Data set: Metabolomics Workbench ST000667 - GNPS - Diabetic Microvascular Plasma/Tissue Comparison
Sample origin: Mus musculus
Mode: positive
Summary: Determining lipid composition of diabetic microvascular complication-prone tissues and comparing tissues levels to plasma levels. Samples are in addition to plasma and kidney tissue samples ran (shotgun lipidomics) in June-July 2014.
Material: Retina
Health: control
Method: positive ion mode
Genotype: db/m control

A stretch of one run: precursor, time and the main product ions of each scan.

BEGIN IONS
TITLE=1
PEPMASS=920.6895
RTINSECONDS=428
860.566 100
862.625 73
779.594 16
184.072 11
902.680 6
762.590 4
578.567 4
763.612 2
860.643 2
END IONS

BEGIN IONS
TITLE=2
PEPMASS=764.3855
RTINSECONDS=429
184.074 100
185.077 18
125.000 5
186.078 3
86.098 2
END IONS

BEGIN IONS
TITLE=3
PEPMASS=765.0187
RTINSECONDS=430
184.074 100
185.077 33
186.078 14
762.148 4
125.000 4
86.098 2
END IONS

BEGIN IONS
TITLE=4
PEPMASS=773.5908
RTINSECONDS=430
762.599 100
773.593 47
632.561 32
184.073 23
725.500 20
601.524 7
631.566 7
763.598 5
765.612 5
579.526 5
146.983 3
630.548 3
764.625 2
630.524 2
END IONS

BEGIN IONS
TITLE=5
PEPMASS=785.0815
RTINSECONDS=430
725.508 100
601.515 59
579.531 32
762.606 23
763.608 19
146.982 14
184.074 12
441.237 7
764.625 4
782.053 4
602.529 3
726.502 3
END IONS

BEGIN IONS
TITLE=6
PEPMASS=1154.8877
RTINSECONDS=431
610.596 100
1090.773 89
762.581 60
784.584 45
776.568 45
788.616 30
784.558 30
610.578 20
785.592 15
762.614 15
59.065 8
END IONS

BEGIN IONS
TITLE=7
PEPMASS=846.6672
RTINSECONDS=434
788.613 100
846.666 12
184.074 12
END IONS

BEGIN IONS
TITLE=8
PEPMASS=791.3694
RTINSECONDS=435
184.074 100
185.077 30
186.078 13
125.000 4
86.098 3
END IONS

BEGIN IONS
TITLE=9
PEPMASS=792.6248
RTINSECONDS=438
792.626 100
651.529 24
184.074 10
185.076 4
186.078 4
734.569 3
637.551 1
187.080 1
607.560 1
788.613 1
774.536 1
END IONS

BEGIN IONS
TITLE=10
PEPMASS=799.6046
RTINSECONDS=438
788.616 100
799.596 39
184.073 17
751.522 14
627.533 10
658.569 8
605.552 4
789.626 3
253.091 3
792.626 2
791.627 2
END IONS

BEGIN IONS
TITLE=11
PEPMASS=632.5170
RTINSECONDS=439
313.275 100
632.519 91
615.487 40
285.229 34
359.255 21
597.495 20
267.210 9
615.552 6
201.164 4
131.090 4
597.465 4
147.114 4
145.102 4
243.215 4
183.114 2
END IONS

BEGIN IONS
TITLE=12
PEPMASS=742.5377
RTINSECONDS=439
742.532 100
601.513 12
699.489 11
579.537 7
164.008 4
740.180 2
627.541 2
120.965 1
627.519 1
472.274 1
699.539 1
END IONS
